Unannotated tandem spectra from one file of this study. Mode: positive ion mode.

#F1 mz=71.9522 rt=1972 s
   peak_mz        int
    71.952        100
    70.066          3
    57.057         22
    56.050         10
    55.958         13
    55.934          7
    55.056         14
    45.073          1
    44.050          8
    42.046          1
    42.033          6
    40.167          2

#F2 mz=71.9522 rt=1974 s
   peak_mz        int
    71.952        100
    70.063          6
    57.058         35
    56.049          6
    55.934         32
    55.055         14
    44.018          9
    42.035         24
    40.390          2

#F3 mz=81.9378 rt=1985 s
   peak_mz        int
    79.940         16
    78.941         16
    67.080          4
    67.043        100

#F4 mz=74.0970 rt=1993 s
   peak_mz        int
    56.936         19
    49.989         12
    46.066        100
    44.090          4
    44.050         14

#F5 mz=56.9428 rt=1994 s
   peak_mz        int
    56.942        100
    42.034          8

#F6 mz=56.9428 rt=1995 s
   peak_mz        int
    56.943        100
    41.026          3

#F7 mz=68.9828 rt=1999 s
   peak_mz        int
    52.940         54
    42.035         46
    41.274          4
    41.039         82
    40.041          9
    40.019        100

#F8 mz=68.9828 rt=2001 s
   peak_mz        int
    65.965         21
    42.035         72
    41.039        100
    40.987         43

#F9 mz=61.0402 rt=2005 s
   peak_mz        int
    61.040         11
    44.014        100

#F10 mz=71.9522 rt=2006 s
   peak_mz        int
    71.952        100
    70.063          2
    57.058         14
    56.048          3
    55.957          8
    55.935         20
    55.054         12
    53.939          5
    44.050          2
    43.053          1
    42.036         12
    40.057          1

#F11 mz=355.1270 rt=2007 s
   peak_mz        int
   355.126         21
   338.147          5
   338.059          7
   336.220          5
   324.096          7
   323.102        100
   306.145          5
   284.986         11
   283.795          5
   279.110         28
   267.078          6
   266.005          7
   265.804          6
   255.066         11
   252.104          6
   242.797          7
   242.136          5
   225.108          5
   209.075         10
   205.099          6
   204.809         10
   203.095          5
   201.014          6
   193.051          5
   190.082          5
   151.044          5
   150.026          8
   145.045         10
   137.887          6
   130.882         15
    96.935          4
    84.960          8
    73.084          4
    73.046          9
    68.942          9
    57.070          6

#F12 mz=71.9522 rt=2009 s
   peak_mz        int
    71.952        100
    57.058          5
    56.051          8
    55.957          6
    55.934          6
    55.053          2
    42.035          4
    40.090          2

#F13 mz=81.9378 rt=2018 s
   peak_mz        int
    41.039         44
    40.987        100

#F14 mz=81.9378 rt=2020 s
   peak_mz        int
    66.047         65
    65.038         44
    55.934        100
    41.038         47
    41.009          3
    40.987         63

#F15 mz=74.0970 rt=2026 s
   peak_mz        int
    74.096         22
    57.934          8
    57.187          4
    56.935         53
    55.934          8
    46.066        100
    45.056         11
    44.050         55
    42.033         12
    41.958         19

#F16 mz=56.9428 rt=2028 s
   peak_mz        int
    57.053          2
    56.965          6
    56.942         28
    56.050         16
    55.935        100

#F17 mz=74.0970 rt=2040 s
   peak_mz        int
    74.097         20
    56.936         35
    49.987         26
    46.066        100
    44.283          4
    44.257          4
    44.140         10
    44.050         90
    42.034         38
    41.959         24
    40.989          9

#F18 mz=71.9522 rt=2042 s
   peak_mz        int
    71.952        100
    57.471          4
    57.058         14
    55.957         22
    55.935         15
    55.054         16
    44.049          9
    43.953          3
    42.035         13
    41.056          1

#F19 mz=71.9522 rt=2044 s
   peak_mz        int
    71.952        100
    70.063          1
    57.058         21
    56.106          1
    56.050          8
    55.958          5
    55.935         17
    55.055          9
    53.039          1
    44.050          5
    42.035         12

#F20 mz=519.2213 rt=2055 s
   peak_mz        int
   519.218         31
   484.759          4
   477.819          8
   467.086          3
   459.728          3
   458.141          4
   455.013          5
   449.770          5
   397.178          7
   396.785          3
   396.185          7
   375.400          3
   363.077          8
   344.190         27
   343.186        100
   283.033         11
   281.046          4
   200.023          3
   199.020         52
   181.012          6
   135.976          8
   131.984          7

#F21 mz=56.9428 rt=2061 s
   peak_mz        int
    57.044          1
    56.964          7
    56.942         35
    56.050         12
    55.935        100

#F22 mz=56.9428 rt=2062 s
   peak_mz        int
    56.942        100
    43.042          2

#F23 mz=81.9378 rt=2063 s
   peak_mz        int
    55.934         23
    53.037        100

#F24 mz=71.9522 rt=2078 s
   peak_mz        int
    71.952        100
    57.057         17
    56.049          7
    55.958         29
    55.935         16
    55.054          9
    53.039          9
    43.952          4
    42.042         19
    42.035         24
    40.120          2

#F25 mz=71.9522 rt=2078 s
   peak_mz        int
    71.951        100
    70.065          7
    58.039          2
    57.192          2
    57.118          1
    57.058         17
    56.049         11
    55.957         25
    55.934         30
    55.084          1
    55.055         21
    43.952          2
    42.035          1
    40.261          3
    40.196          3

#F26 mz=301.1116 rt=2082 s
   peak_mz        int
   283.104          3
   255.113         18
   241.096         38
   237.876          4
   229.043          3
   226.074          6
   225.924          3
   213.856          4
   187.036        100
   164.872          5
   157.965          4
   119.046          3
   117.071          4
   112.075          4
    81.960          6

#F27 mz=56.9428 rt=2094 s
   peak_mz        int
    56.965          8
    56.942         26
    56.050         16
    55.935        100

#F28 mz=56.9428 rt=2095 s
   peak_mz        int
    56.964          9
    56.942         29
    56.049         11
    55.935        100

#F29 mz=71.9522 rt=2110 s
   peak_mz        int
    71.952        100
    57.056         15
    56.050         15
    55.958         23
    55.935         30
    55.221          2
    55.055         59
    42.035          5
    41.038          3

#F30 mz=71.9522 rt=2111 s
   peak_mz        int
    71.952        100
    57.058         24
    56.050         29
    55.956          4
    55.935         14
    55.056         17
    44.049          1
    44.020          4

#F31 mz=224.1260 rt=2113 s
   peak_mz        int
   183.857         81
   173.883         60
   167.851         49
   166.938         77
   165.054         68
   164.112         73
   163.920         62
   159.927         29
   149.111         10
   149.078         14
   148.925          9
   147.926         37
   146.923         70
   137.993          6
   137.961         80
    97.015         11
    96.994        100
    72.939         29
    56.965         52
    56.942         22
    51.940         38

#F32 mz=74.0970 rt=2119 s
   peak_mz        int
    74.096          6
    56.943         15
    56.935         10
    49.986          4
    46.227          4
    46.066        100
    46.000         14
    45.058          6
    44.050         29
    43.018         16
    42.033         15
    41.510         16

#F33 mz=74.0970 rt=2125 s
   peak_mz        int
    74.097         24
    57.070          5
    57.022          7
    56.935         55
    46.066        100
    45.056          6
    45.034          7
    44.050         28
    42.035         16
    41.958         11

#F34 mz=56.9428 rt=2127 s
   peak_mz        int
    56.942        100
    42.953          4

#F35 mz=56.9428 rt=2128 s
   peak_mz        int
    57.053          2
    56.965          8
    56.942         24
    56.050         19
    55.982          1
    55.935        100

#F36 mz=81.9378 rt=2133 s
   peak_mz        int
    79.942         30
    75.029          9
    67.042        100
    42.043         43
    40.987         60

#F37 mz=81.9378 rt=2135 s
   peak_mz        int
    54.033         20
    49.969          3
    49.945         62
    42.034        100

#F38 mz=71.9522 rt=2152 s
   peak_mz        int
    71.952        100
    57.058         33
    56.051          7
    55.957         27
    55.935         26
    55.054         20
    44.049          2
    42.033          1
    40.087          2

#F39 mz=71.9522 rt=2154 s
   peak_mz        int
    71.952        100
    57.163          1
    57.056          7
    56.052          4
    55.957         10
    55.934          7
    55.055         10
    53.038          1
    44.050         10
    42.034          1
    40.121          2

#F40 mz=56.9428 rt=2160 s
   peak_mz        int
    57.053          1
    56.965         10
    56.942         39
    56.050         18
    55.935        100

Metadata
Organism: Homo sapiens
Mass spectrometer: 6545 Q-TOF LC/MS
Dose: 05 uL injection
Dataset: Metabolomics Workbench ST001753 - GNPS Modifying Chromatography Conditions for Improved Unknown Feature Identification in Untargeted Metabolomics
